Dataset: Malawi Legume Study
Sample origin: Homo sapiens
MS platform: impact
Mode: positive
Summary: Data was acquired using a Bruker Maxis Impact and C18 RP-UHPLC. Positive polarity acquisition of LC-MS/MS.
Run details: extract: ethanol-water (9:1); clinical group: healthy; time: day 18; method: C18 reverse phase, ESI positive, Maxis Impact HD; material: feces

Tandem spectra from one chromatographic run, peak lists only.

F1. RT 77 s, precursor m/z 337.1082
strong (>30%): 337.1064
medium (5-30%): 123.0274 147.0734 153.0573 210.8598 245.9020 289.9500 296.1112 317.2311 331.2173

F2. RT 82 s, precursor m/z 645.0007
strong (>30%): 245.9938 339.1927 386.1205 388.1927 409.9860 534.1957 542.3420 574.5044 591.0839 594.7461

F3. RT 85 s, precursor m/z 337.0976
strong (>30%): 187.0014 230.8751 231.0334 238.8891 248.0056 276.9174 297.0157 303.0529 310.0121 328.6807

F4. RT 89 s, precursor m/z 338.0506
strong (>30%): 100.0440 234.9895 238.0481 242.0376 268.0409 282.0285 283.0245 294.1017 315.9481 336.2324

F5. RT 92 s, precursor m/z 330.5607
strong (>30%): 162.0539 208.0594 282.0265
medium (5-30%): 144.0569 190.0511 202.0245 209.0662 228.0533 246.0047 256.0526

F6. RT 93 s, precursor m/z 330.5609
strong (>30%): 162.0547 282.0294
medium (5-30%): 163.0611 190.0507 208.0573 220.0302 236.0359 246.0077 254.0294 256.0493

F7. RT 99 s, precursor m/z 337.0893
strong (>30%): 145.0972 161.0418 225.0322 244.9775 261.0768 266.0313 282.0261 283.0299 309.9511 335.1822

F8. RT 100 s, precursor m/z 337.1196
strong (>30%): 170.9195 173.0917 207.0164 212.1812 220.0255 233.8409 264.0196 273.0092 313.2040 320.0160

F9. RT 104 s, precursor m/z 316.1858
strong (>30%): 149.0593
medium (5-30%): 86.0960 124.0362 170.9604 173.0062 173.1260 231.0785 238.0120 277.9871 314.6850

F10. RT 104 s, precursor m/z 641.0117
strong (>30%): 265.8754 341.1880 365.8604 369.3018 398.9691 439.1070 444.2613 459.2250 502.4830 573.4910

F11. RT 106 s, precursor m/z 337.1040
strong (>30%): 337.1016
medium (5-30%): 120.0746 132.0825 145.0968 154.9403 173.0916 182.0855 264.0410 266.9422 282.0293

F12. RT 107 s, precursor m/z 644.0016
strong (>30%): 644.0107
medium (5-30%): 138.9182 376.8933 407.4403 413.8875 443.0319 465.8260 532.0123 612.1044 641.0042

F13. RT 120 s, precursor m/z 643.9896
strong (>30%): 339.2182 363.1227 409.9264 411.0266 417.9769 419.2185 451.5518 482.1351 540.0062 540.5452

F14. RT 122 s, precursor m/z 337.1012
strong (>30%): 337.1044
medium (5-30%): 173.1281 179.0735 196.9415 203.0065 286.0822 292.0855 313.2007 325.1978 335.1187

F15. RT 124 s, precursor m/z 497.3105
strong (>30%): 497.3106
medium (5-30%): 146.0556 147.0442 229.9144 249.1537 317.1881 351.2734 362.2353 377.2475 411.0971

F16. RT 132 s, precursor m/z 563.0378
strong (>30%): 293.0134 294.0164
medium (5-30%): 164.0359 181.0946 239.0765 291.1334 295.0129 349.9226 458.5505 531.0128

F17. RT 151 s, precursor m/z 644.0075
strong (>30%): 644.0133
medium (5-30%): 184.9385 205.1335 440.8155 442.4187 487.5857 499.5821 510.2585 564.2817 570.8754

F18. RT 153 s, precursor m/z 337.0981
strong (>30%): 337.1025
medium (5-30%): 126.1006 132.1008 175.0667 184.9906 267.9985 273.1383 309.1066 326.1718 331.1808

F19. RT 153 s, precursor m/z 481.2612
strong (>30%): 481.2577
medium (5-30%): 140.0431 147.0797 175.1457 177.0429 309.1132 402.7792 408.9089 429.3380 437.8889

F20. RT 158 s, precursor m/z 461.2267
strong (>30%): 461.2315
medium (5-30%): 215.1422 231.0591 253.0932 285.1088 360.8578 374.0156 374.0511 415.2260 458.7799

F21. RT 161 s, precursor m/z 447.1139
strong (>30%): 329.0711
medium (5-30%): 145.0532 173.1332 193.0208 195.0407 210.0783 229.0382 285.0634 311.0581 330.0724

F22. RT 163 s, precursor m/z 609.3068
strong (>30%): 609.3093
medium (5-30%): 119.0572 282.8248 350.0602 368.0183 394.0290 432.8259 524.6118 531.7001 546.7510

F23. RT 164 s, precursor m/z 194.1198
strong (>30%): 194.1186
medium (5-30%): 123.1150 124.0758 135.0403 138.1266 163.8280 166.0983 166.1302 169.0149 169.9444

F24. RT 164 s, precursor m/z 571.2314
strong (>30%): 569.3099
medium (5-30%): 134.0948 159.0716 256.0653 324.0991 473.0607 517.1947 541.6470 549.1396 557.2696

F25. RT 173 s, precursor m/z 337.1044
strong (>30%): 337.1040
medium (5-30%): 87.9647 120.0772 224.1020 241.0295 265.0654 287.8539 296.1078 331.2144 334.6607

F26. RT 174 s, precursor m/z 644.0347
strong (>30%): 381.0134 389.0732 417.1818 425.4507 442.3804 497.0327 528.5524 566.2550 611.5190 611.5892

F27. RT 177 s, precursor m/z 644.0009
strong (>30%): 311.1242 314.1976 327.0627 347.6612 489.0590 496.0405 520.1019 551.0996 559.0353 563.9746

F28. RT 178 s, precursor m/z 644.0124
strong (>30%): 644.0083
medium (5-30%): 203.8745 372.9984 450.5423 476.1497 486.2408 503.0026 548.0143 622.0352 642.3342

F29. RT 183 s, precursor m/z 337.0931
strong (>30%): 175.0811 180.0711 234.0975 279.1606 287.1633 288.9402 291.1782 296.9392 316.1432 335.2257

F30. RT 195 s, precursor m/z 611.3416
strong (>30%): 611.3412
medium (5-30%): 309.9216 344.1640 345.1819 388.6755 435.0161 452.4088 470.2562 608.8141 609.3162

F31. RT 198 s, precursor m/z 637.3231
strong (>30%): 343.1680 344.1712 637.3276
medium (5-30%): 160.8272 279.1262 345.1250 345.1776 470.2613 470.7625 634.3155

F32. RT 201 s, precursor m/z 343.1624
strong (>30%): 343.1609
medium (5-30%): 163.0745 172.9911 250.9961 281.1338 289.8168 290.0810 309.2940 312.1331 331.1534

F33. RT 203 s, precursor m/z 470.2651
strong (>30%): 345.1826 468.3051 470.2630
medium (5-30%): 133.0940 166.0891 180.0985 344.1766 346.1812 351.1676 468.2534

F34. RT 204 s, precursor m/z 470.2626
strong (>30%): 345.1841 468.3082 470.2614
medium (5-30%): 86.0971 135.1037 217.1131 346.1829 359.9659 441.0280 468.2580

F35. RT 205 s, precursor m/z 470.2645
strong (>30%): 345.1810 468.3150 470.2649
medium (5-30%): 140.0652 156.0753 166.0857 225.1326 271.1426 431.2672 437.4408

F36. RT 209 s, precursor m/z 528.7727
strong (>30%): 528.7740
medium (5-30%): 130.0655 139.0200 145.0506 285.1927 353.2633 421.0690 493.3026 519.7670 525.1855

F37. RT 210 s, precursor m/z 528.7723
strong (>30%): 528.7752
medium (5-30%): 128.9171 182.9719 209.0919 259.1441 329.1971 420.6657 421.7751 426.4979 457.1813

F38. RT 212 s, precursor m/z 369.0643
strong (>30%): 369.0642
medium (5-30%): 125.0990 223.0248 244.0623 252.9500 259.0462 315.0469 327.0461 339.2347 351.0590

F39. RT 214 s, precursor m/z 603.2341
strong (>30%): 256.0612 298.1070 439.1865 479.1820 603.2335
medium (5-30%): 201.0542 299.1103 315.1301 323.0913 476.5482

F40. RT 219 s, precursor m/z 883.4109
strong (>30%): 323.0927 324.0957 439.1829 617.2566 883.4167
medium (5-30%): 201.0561 291.0631 315.1365 422.1661 618.2536

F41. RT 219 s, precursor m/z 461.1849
strong (>30%): 461.1866
medium (5-30%): 225.0080 326.6576 345.0827 384.6513 388.1490 392.1494 393.1555 399.0671 416.8670

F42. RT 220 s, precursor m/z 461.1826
strong (>30%): 461.1845
medium (5-30%): 160.9921 180.0133 284.1073 305.2173 324.1310 413.2603 436.0952 449.1163
weak (<5%): 415.1721

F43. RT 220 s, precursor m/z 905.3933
strong (>30%): 905.3926
medium (5-30%): 199.0629 347.0313 597.2089 611.2353 612.2484 643.2438 809.6280 903.4588
weak (<5%): 492.7767

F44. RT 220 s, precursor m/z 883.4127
strong (>30%): 323.0919 439.1793 617.2480 883.4131
medium (5-30%): 201.0550 291.0671 324.0964 422.1577 589.2532 618.2560

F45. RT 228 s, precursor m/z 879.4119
strong (>30%): 177.0529 323.0933 879.4147
medium (5-30%): 166.0567 411.1947 439.1885 552.3286 615.2247 616.2287 643.2640

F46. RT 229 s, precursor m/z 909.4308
strong (>30%): 909.4245
medium (5-30%): 259.1071 506.2052 507.1804 569.7000 601.2501 615.2692 643.2590 644.2543 747.5211

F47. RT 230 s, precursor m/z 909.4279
strong (>30%): 909.4245
medium (5-30%): 643.2679
weak (<5%): 157.0822 244.0937 289.1528 479.2094 550.2612 551.2636 601.2426 644.2589

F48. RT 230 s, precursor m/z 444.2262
strong (>30%): 137.0590 267.1701 444.2235
medium (5-30%): 180.0730 273.2180 355.2126 355.6981 415.2183 426.1868 428.3026

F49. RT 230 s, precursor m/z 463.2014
strong (>30%): 463.2035
medium (5-30%): 80.0529 137.0537 184.0602 290.0811 302.6923 311.0153 321.1000 437.6602 444.3070

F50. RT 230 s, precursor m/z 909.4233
strong (>30%): 909.4269
medium (5-30%): 550.2573 643.2598
weak (<5%): 108.0748 289.1543 622.0370 644.2722 686.2975 856.6292 907.7180

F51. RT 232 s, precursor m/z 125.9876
strong (>30%): 84.9602
medium (5-30%): 97.0277 120.9808

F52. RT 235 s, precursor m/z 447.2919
strong (>30%): 447.2926
medium (5-30%): 86.0977 120.0717 267.0349 273.2193 349.8975 383.1348 385.2159 407.2699 415.1758

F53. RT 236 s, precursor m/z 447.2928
strong (>30%): 447.2925
medium (5-30%): 86.0958 185.1213 273.2208 355.0063 377.1220 428.3087 430.3314 431.3316 438.7240

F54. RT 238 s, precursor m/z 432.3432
strong (>30%): 414.3368 432.3453
medium (5-30%): 112.0782 257.1575 273.2124 281.1915 414.2229 414.2772 415.3469 416.3416

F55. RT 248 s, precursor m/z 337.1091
strong (>30%): 337.1062
medium (5-30%): 86.0989 95.0863 98.0978 118.0213 250.0206 291.9917 293.1150 305.1592 319.1480

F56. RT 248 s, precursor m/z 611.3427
strong (>30%): 150.0899 168.1034 293.1849
medium (5-30%): 169.1066 221.0516 233.1658 275.1746 291.1634 294.1891 609.3010

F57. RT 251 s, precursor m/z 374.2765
strong (>30%): 355.2636
medium (5-30%): 119.0849 133.0990 159.1179 161.1340 213.1643 247.1672 337.2484 356.2687 374.2747

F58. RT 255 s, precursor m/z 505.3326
strong (>30%): 505.3320
medium (5-30%): 128.9622 159.0875 161.1321 210.1198 252.9085 273.2205 310.2024 406.0777 444.3034

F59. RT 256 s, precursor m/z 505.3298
strong (>30%): 505.3366
medium (5-30%): 77.0091 107.0471 170.1192 340.1358 350.9089 406.4406 437.3368 450.2610 458.0112

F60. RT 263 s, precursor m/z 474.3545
strong (>30%): 273.2183 414.3370 474.3531
medium (5-30%): 157.1047 216.9387 235.0179 415.3438 416.3486 432.8418 444.2603
